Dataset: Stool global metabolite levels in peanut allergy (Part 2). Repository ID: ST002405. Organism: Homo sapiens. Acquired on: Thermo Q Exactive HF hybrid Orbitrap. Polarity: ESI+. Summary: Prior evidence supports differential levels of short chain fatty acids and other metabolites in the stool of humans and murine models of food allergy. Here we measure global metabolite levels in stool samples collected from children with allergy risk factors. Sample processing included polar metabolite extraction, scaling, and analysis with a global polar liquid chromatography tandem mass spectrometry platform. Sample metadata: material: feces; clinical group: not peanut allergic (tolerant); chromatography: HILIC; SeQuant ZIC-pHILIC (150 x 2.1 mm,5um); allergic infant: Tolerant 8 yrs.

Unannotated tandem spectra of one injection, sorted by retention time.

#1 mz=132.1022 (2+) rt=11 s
	69.0709 6%
	86.0971 100%
	87.0446 2%
	132.1023 11%

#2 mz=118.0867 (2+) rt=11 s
	55.0551 25%
	56.0503 9%
	59.0501 2%
	72.0816 100%
	82.0656 3%
	83.0497 5%
	100.0765 9%
	101.0602 28%
	118.0868 16%

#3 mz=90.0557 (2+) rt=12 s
	70.0660 8%
	72.0816 100%
	90.0556 5%

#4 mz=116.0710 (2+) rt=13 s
	70.0660 100%
	116.0710 30%

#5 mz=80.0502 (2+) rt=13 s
	53.0395 1%
	80.0502 100%

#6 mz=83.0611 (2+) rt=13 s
	58.4105 3%
	74.5078 3%
	74.6009 3%
	77.7574 4%
	77.7745 3%
	77.7799 4%
	77.7989 3%
	77.8109 3%
	77.8748 4%
	81.2739 4%
	83.0611 100%
	85.0086 4%
	85.0348 3%
	85.1167 3%
	85.1227 3%
	89.0350 3%
	89.1224 3%
	94.4230 3%

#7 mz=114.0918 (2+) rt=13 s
	55.0552 1%
	68.9547 1%
	69.0708 6%
	71.7699 1%
	72.0820 1%
	77.7813 1%
	77.8252 1%
	77.8311 1%
	77.9457 1%
	77.9776 1%
	79.0550 7%
	89.3696 1%
	96.0812 5%
	96.2590 1%
	97.0654 1%
	114.0917 100%
	121.7792 1%
	125.3669 1%

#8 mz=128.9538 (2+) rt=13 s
	59.5299 3%
	62.9826 21%
	64.4135 3%
	72.3808 3%
	72.3859 3%
	75.3929 3%
	75.5258 3%
	77.9422 3%
	78.7885 4%
	78.8176 4%
	78.8233 3%
	82.2973 3%
	86.3608 4%
	90.1361 3%
	94.5623 3%
	99.2321 3%
	128.9537 100%
	148.9711 3%

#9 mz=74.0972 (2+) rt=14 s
	56.0504 14%
	57.0344 6%
	61.4568 1%
	64.4115 1%
	70.6916 1%
	74.0972 100%
	78.3192 1%
	78.4203 1%
	85.4551 1%
	85.6020 1%
	85.6849 1%
	85.7113 1%

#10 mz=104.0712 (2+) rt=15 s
	58.0660 100%
	69.0343 11%
	71.5218 8%
	81.3931 7%
	81.4086 8%
	85.0611 8%
	85.1710 7%
	85.1828 9%
	85.1978 8%
	86.0611 39%
	86.3583 11%
	87.0447 57%
	89.1510 9%
	96.2203 8%
	104.0713 29%
	107.8743 10%
	120.4347 8%
	121.7805 11%

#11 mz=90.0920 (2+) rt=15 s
	70.0661 10%
	72.0816 100%
	73.0656 3%
	74.6987 3%
	77.8672 2%
	77.8998 3%
	77.9346 3%
	77.9499 3%
	77.9583 3%
	77.9834 2%
	81.4170 4%
	81.4542 2%
	85.1610 3%
	85.1953 2%
	85.2335 3%
	90.0920 57%
	98.1194 2%
	107.8682 3%

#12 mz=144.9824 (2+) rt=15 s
	54.1204 4%
	62.9300 49%
	70.6917 3%
	71.5966 4%
	74.5399 3%
	77.8101 4%
	77.9582 5%
	77.9921 3%
	78.0198 3%
	78.0262 4%
	85.2587 4%
	85.2842 3%
	86.0972 23%
	108.5247 4%
	121.9666 100%
	128.1075 20%
	138.5541 4%
	144.9822 23%

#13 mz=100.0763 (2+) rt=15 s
	55.0551 10%
	56.0503 14%
	72.0817 1%
	75.3578 1%
	75.3843 1%
	75.4055 1%
	78.5032 1%
	78.6669 1%
	78.7004 2%
	82.0656 5%
	83.0862 17%
	85.8176 1%
	86.3573 2%
	96.2211 1%
	100.0763 100%

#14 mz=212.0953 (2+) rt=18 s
	54.1255 1%
	58.0661 5%
	70.0658 1%
	72.0815 4%
	75.5103 1%
	78.7704 1%
	82.3101 1%
	82.5413 1%
	88.0764 1%
	90.0919 1%
	94.5062 1%
	96.2244 1%
	107.8763 1%
	121.7806 1%
	123.0113 3%
	132.0500 1%
	195.1126 6%
	212.0953 100%

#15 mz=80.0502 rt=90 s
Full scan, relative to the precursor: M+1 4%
	53.0395 2%
	80.0503 100%

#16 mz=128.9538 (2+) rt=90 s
	61.9749 2%
	62.9826 27%
	73.5619 2%
	76.7971 2%
	76.8248 2%
	77.9408 2%
	80.2503 2%
	80.2800 2%
	83.8957 2%
	83.9356 2%
	87.8879 2%
	87.9275 2%
	96.2217 2%
	107.8735 2%
	128.9537 100%
	131.3497 2%
	131.3614 2%
	149.3524 2%

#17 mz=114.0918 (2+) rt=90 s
	68.0501 1%
	69.0709 6%
	71.0961 1%
	74.1840 1%
	77.4144 1%
	77.4192 1%
	77.4436 1%
	77.4488 1%
	77.4745 1%
	79.0548 7%
	80.8713 2%
	80.9832 1%
	84.6775 1%
	86.3693 1%
	88.5941 1%
	96.0812 5%
	97.0654 2%
	114.0917 100%

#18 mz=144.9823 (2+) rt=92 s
	62.9299 44%
	77.3475 3%
	77.4096 3%
	77.6329 2%
	77.8831 2%
	80.9369 2%
	84.5842 3%
	84.6844 2%
	84.7920 2%
	88.5626 2%
	103.9564 8%
	107.8832 2%
	121.9665 100%
	131.3508 2%
	138.5733 2%
	141.4016 2%
	144.9824 14%
	150.1581 3%

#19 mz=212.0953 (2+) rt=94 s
	58.0661 4%
	59.0500 1%
	70.0663 1%
	72.0816 4%
	77.6191 1%
	88.0765 1%
	90.0921 3%
	107.8780 1%
	123.0111 3%
	168.0687 1%
	212.0953 100%

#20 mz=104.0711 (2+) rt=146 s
	58.0660 75%
	70.6920 62%
	71.0800 56%
	74.1605 56%
	77.3398 55%
	77.3545 57%
	77.3947 88%
	80.8320 67%
	80.8701 58%
	80.8752 73%
	84.4653 69%
	84.5005 55%
	84.5260 57%
	86.0606 100%
	88.6130 59%
	104.0717 60%
	107.8705 63%
	113.2544 55%

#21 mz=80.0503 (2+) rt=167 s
	53.0395 1%
	80.0502 100%

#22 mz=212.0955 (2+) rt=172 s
	58.0660 5%
	72.0818 4%
	76.9248 1%
	76.9293 1%
	76.9761 1%
	77.9457 1%
	80.4107 1%
	84.0773 1%
	84.0825 1%
	84.1027 1%
	84.1082 1%
	84.2537 1%
	86.3669 1%
	88.0340 1%
	90.0921 3%
	101.8105 1%
	123.0115 4%
	212.0954 100%

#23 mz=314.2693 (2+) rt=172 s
	55.0552 13%
	67.0552 19%
	69.0708 5%
	70.6989 4%
	79.0552 7%
	81.0708 15%
	86.3638 4%
	91.8209 4%
	93.0705 4%
	95.0862 12%
	97.1015 4%
	107.8830 4%
	123.1168 5%
	135.1173 4%
	261.2221 6%
	279.2319 100%
	296.2289 4%
	297.2404 34%

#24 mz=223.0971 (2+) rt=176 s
	65.0393 9%
	67.0552 5%
	79.0550 7%
	81.0705 8%
	91.0548 7%
	93.0703 9%
	95.0864 6%
	107.0859 7%
	109.1019 4%
	121.0291 14%
	121.0403 6%
	121.1016 5%
	149.0235 100%
	149.0968 5%
	163.1481 13%
	177.0546 44%
	187.1485 6%
	205.1590 9%

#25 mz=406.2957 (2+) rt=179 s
	79.0549 4%
	81.0707 5%
	91.0549 8%
	93.0706 5%
	105.0704 17%
	107.0861 4%
	119.0859 8%
	133.1014 4%
	145.1014 10%
	147.1170 9%
	157.1012 5%
	307.2420 4%
	325.2527 50%
	335.2363 5%
	353.2472 18%
	371.2582 90%
	389.2686 100%
	406.2953 32%

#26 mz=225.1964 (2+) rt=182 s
	55.0551 9%
	61.0405 9%
	69.0707 1%
	77.2891 1%
	77.2945 1%
	77.2996 1%
	77.9464 1%
	80.8076 1%
	81.0708 1%
	83.0862 6%
	84.4836 1%
	84.5217 1%
	86.3664 1%
	100.1127 15%
	121.7923 1%
	141.4828 1%
	143.1180 1%
	225.1964 100%

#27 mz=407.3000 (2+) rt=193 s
	67.0550 9%
	79.0549 9%
	81.0705 11%
	91.0551 16%
	93.0704 9%
	95.0862 7%
	105.0705 15%
	107.0862 7%
	119.0859 9%
	145.1015 7%
	326.2563 57%
	336.2385 7%
	353.2471 7%
	354.2516 17%
	371.2564 10%
	372.2615 100%
	389.2706 20%
	390.2722 89%

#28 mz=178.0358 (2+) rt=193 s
	72.9987 3%
	88.0222 100%
	178.0356 22%

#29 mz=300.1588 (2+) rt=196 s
	65.0395 4%
	70.0659 4%
	88.0764 53%
	91.0549 25%
	112.0760 5%
	119.0493 16%
	141.0702 5%
	152.0623 5%
	157.0651 3%
	165.0699 5%
	169.0652 3%
	170.0723 5%
	213.0911 78%
	215.0710 5%
	300.1595 100%

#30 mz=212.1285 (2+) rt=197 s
	55.0551 26%
	58.0662 4%
	70.6983 3%
	72.0450 3%
	72.0815 3%
	83.0863 24%
	84.7417 3%
	86.3667 3%
	97.1019 3%
	123.0111 3%
	124.1116 3%
	126.0916 61%
	138.1280 4%
	152.1071 8%
	166.1224 16%
	171.1494 23%
	194.1178 100%
	212.1283 70%

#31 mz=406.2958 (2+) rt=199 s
	67.0549 3%
	81.0711 4%
	91.0549 9%
	105.0702 18%
	119.0858 9%
	143.0856 6%
	145.1016 10%
	147.1172 8%
	157.1015 4%
	209.3533 4%
	261.1014 13%
	300.3703 8%
	325.2535 48%
	335.2371 6%
	353.2484 19%
	371.2581 100%
	389.2687 100%
	406.2988 29%

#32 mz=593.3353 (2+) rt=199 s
	55.0551 3%
	120.0811 4%
	136.0759 7%
	180.1023 7%
	197.1074 3%
	211.1230 17%
	212.1312 4%
	224.1303 3%
	225.1386 9%
	269.1284 7%
	301.1544 5%
	343.1654 14%
	344.1731 37%
	345.1813 5%
	468.2495 24%
	469.2562 5%
	470.2656 7%
	593.3333 100%

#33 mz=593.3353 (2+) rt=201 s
	55.0551 3%
	120.0810 4%
	136.0757 6%
	180.1020 8%
	197.1072 3%
	211.1230 18%
	212.1309 4%
	224.1300 4%
	225.1387 9%
	269.1285 9%
	301.1535 4%
	343.1653 16%
	344.1730 43%
	345.1805 4%
	468.2495 22%
	469.2572 5%
	470.2652 6%
	593.3335 100%

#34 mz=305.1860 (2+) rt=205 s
	120.0811 16%
	121.0889 14%
	162.0912 2%
	180.1020 100%
	182.1180 2%
	305.1845 4%

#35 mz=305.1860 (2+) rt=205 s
	106.0656 2%
	107.0732 2%
	120.0811 18%
	121.0889 15%
	180.1020 100%
	305.1857 4%

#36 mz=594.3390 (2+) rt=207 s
	136.0757 5%
	180.1023 6%
	211.1229 11%
	212.1272 8%
	224.1298 2%
	225.1378 5%
	226.1425 4%
	269.1284 4%
	270.1322 5%
	302.1578 2%
	343.1657 6%
	344.1719 31%
	345.1765 27%
	468.2491 4%
	469.2535 15%
	470.2605 5%
	471.2704 3%
	594.3370 100%

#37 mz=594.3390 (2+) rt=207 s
	55.0551 2%
	136.0759 6%
	180.1023 7%
	197.1059 2%
	211.1226 11%
	212.1274 9%
	225.1377 6%
	226.1429 4%
	269.1289 5%
	270.1327 5%
	343.1653 8%
	344.1720 31%
	345.1764 31%
	468.2483 4%
	469.2531 16%
	470.2606 6%
	471.2670 3%
	594.3371 100%

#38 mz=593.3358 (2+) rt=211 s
	55.0551 3%
	120.0811 4%
	136.0759 7%
	180.1020 10%
	197.1076 3%
	210.1141 3%
	211.1231 18%
	212.1305 4%
	224.1306 3%
	225.1385 9%
	269.1288 8%
	301.1547 6%
	343.1653 17%
	344.1731 48%
	468.2496 17%
	469.2575 6%
	470.2648 3%
	593.3334 100%

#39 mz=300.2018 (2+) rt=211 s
	89.0604 52%
	133.0861 38%
	177.1123 15%
	195.1227 3%
	213.0906 3%
	239.1492 2%
	283.1752 100%
	300.2016 2%

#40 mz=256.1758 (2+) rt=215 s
	89.0604 57%
	133.0861 49%
	151.0969 5%
	164.1072 4%
	177.1122 11%
	192.1020 4%
	195.1234 4%
	198.1133 3%
	209.3584 3%
	210.1123 6%
	238.1078 3%
	239.1491 100%

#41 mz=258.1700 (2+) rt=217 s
	55.0551 19%
	70.0659 83%
	79.0549 6%
	91.0549 3%
	96.2143 2%
	97.1015 7%
	116.0709 100%
	125.0963 3%
	134.0809 3%
	194.1183 2%
	194.1536 2%
	209.3499 3%
	209.3711 3%
	212.1280 6%
	212.1648 8%
	213.0911 21%
	240.1594 81%
	258.1712 59%

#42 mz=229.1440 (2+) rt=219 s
	67.0552 16%
	69.0706 17%
	70.0659 37%
	79.0550 15%
	81.0703 18%
	86.0971 53%
	88.0763 33%
	91.0548 22%
	105.0705 25%
	109.0653 12%
	116.0709 100%
	133.1013 79%
	147.1169 33%
	151.1118 70%
	155.0704 24%
	175.1110 19%
	193.1224 86%
	211.1329 95%

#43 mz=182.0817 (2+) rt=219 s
	91.0548 7%
	93.0703 4%
	95.0499 5%
	105.0452 3%
	108.0813 3%
	109.0764 4%
	122.0965 7%
	126.0553 2%
	136.0758 50%
	140.0708 3%
	164.0707 100%
	182.0808 6%

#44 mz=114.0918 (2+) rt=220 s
	55.0551 1%
	68.0501 1%
	69.0707 5%
	71.0863 1%
	72.0816 2%
	79.0550 6%
	96.0814 5%
	97.0653 2%
	114.0917 100%

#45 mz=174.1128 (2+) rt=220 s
	57.0706 31%
	72.0452 5%
	72.0814 6%
	77.9445 4%
	80.0338 4%
	83.8451 4%
	85.0655 37%
	86.0608 5%
	86.0971 20%
	87.7024 4%
	90.0555 100%
	107.8788 4%
	114.0915 4%
	128.1076 18%
	129.0661 5%
	132.1020 11%
	156.1019 43%
	174.1122 14%

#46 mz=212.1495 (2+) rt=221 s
	58.0660 12%
	72.0816 11%
	89.0603 62%
	90.0919 7%
	106.7135 2%
	107.0707 7%
	123.0114 9%
	133.0860 39%
	134.1046 7%
	148.1201 5%
	151.0966 8%
	152.1154 5%
	177.1125 7%
	194.1246 7%
	195.1227 100%
	209.3597 2%

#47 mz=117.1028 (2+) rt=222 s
	64.4146 2%
	70.6933 2%
	71.0691 2%
	72.0452 42%
	73.9752 2%
	74.0972 100%
	77.1886 3%
	77.3934 2%
	77.3982 2%
	80.7388 2%
	84.3615 2%
	84.6527 2%
	100.0762 73%
	117.1026 48%

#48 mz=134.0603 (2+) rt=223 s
	77.2452 1%
	79.0550 8%
	80.7501 1%
	105.0339 8%
	106.0657 17%
	107.0493 1%
	134.0603 100%

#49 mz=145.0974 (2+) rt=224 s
	70.0659 13%
	88.0763 100%
	114.0553 5%
	145.0970 11%

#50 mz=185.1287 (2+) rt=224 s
	55.0551 20%
	83.0863 14%
	98.0606 12%
	100.0764 2%
	121.1011 2%
	125.1071 11%
	126.0916 100%
	139.0762 3%
	139.1115 2%
	143.1184 6%
	149.0428 9%
	149.0964 5%
	167.0538 22%
	168.1025 7%
	185.1289 64%

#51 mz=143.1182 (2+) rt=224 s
	55.0552 17%
	61.0405 47%
	73.4429 1%
	76.8498 2%
	77.9412 1%
	80.1624 1%
	83.0862 21%
	83.7677 1%
	83.7951 2%
	84.0642 1%
	86.3646 1%
	87.7383 2%
	91.4184 1%
	91.9595 1%
	96.2251 1%
	106.6457 1%
	131.2569 1%
	143.1180 100%

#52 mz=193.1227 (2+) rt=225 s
	67.0549 2%
	79.0550 9%
	81.0706 4%
	91.0549 24%
	93.0702 5%
	105.0704 29%
	107.0863 9%
	119.0860 7%
	121.1011 2%
	131.0855 6%
	133.1013 100%
	147.1170 44%
	151.1116 4%
	165.1274 10%
	175.1119 20%
	193.1222 56%

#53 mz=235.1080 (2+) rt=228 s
	58.0660 7%
	86.0971 100%
	91.0547 4%
	116.0496 3%
	118.0654 9%
	120.0811 2%
	145.0761 6%
	147.0917 10%
	173.0708 5%
	189.1032 3%
	191.0816 12%
	217.0974 21%
	235.1078 75%

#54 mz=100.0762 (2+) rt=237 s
	55.0551 2%
	56.0503 13%
	70.0660 3%
	72.0815 3%
	77.4722 1%
	82.0657 4%
	83.0863 1%
	84.6781 1%
	100.0762 100%

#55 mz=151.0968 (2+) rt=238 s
	67.0552 3%
	79.0552 2%
	81.0708 6%
	89.0604 100%
	91.0552 6%
	93.0704 10%
	95.0498 3%
	105.0706 2%
	107.0713 3%
	109.0649 5%
	123.0811 3%
	133.0862 2%
	133.1019 5%
	151.0979 4%

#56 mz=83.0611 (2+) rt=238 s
	55.0550 2%
	58.9349 2%
	71.0515 2%
	73.9420 2%
	73.9471 1%
	74.0041 2%
	74.0232 2%
	74.1384 2%
	76.9199 1%
	77.1952 2%
	77.2888 2%
	77.3202 2%
	77.4045 2%
	77.6143 2%
	77.9411 2%
	83.0611 100%
	88.5118 2%
	98.4781 1%

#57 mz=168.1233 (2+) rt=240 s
	54.1271 2%
	68.0502 2%
	89.0603 100%
	94.0658 2%
	96.0686 5%
	107.0707 5%
	108.0812 11%
	109.0766 38%
	127.0391 3%
	133.0860 12%
	150.0548 2%
	150.0911 6%
	151.0966 89%

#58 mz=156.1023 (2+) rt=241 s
	55.0551 2%
	58.0660 69%
	67.0549 2%
	69.0707 12%
	77.8485 2%
	77.8772 2%
	82.0658 2%
	83.0497 5%
	85.1578 2%
	86.0971 4%
	95.0861 9%
	97.0652 6%
	110.0603 6%
	110.0967 8%
	126.0914 6%
	138.0912 9%
	139.0754 2%
	156.1020 100%

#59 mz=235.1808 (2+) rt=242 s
	58.0661 6%
	86.0971 100%
	91.0548 3%
	118.0654 4%
	145.0761 4%
	147.0919 6%
	173.0711 2%
	191.0815 7%
	217.0974 12%
	235.1807 48%

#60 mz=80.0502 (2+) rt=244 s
	53.0395 1%
	80.0502 100%
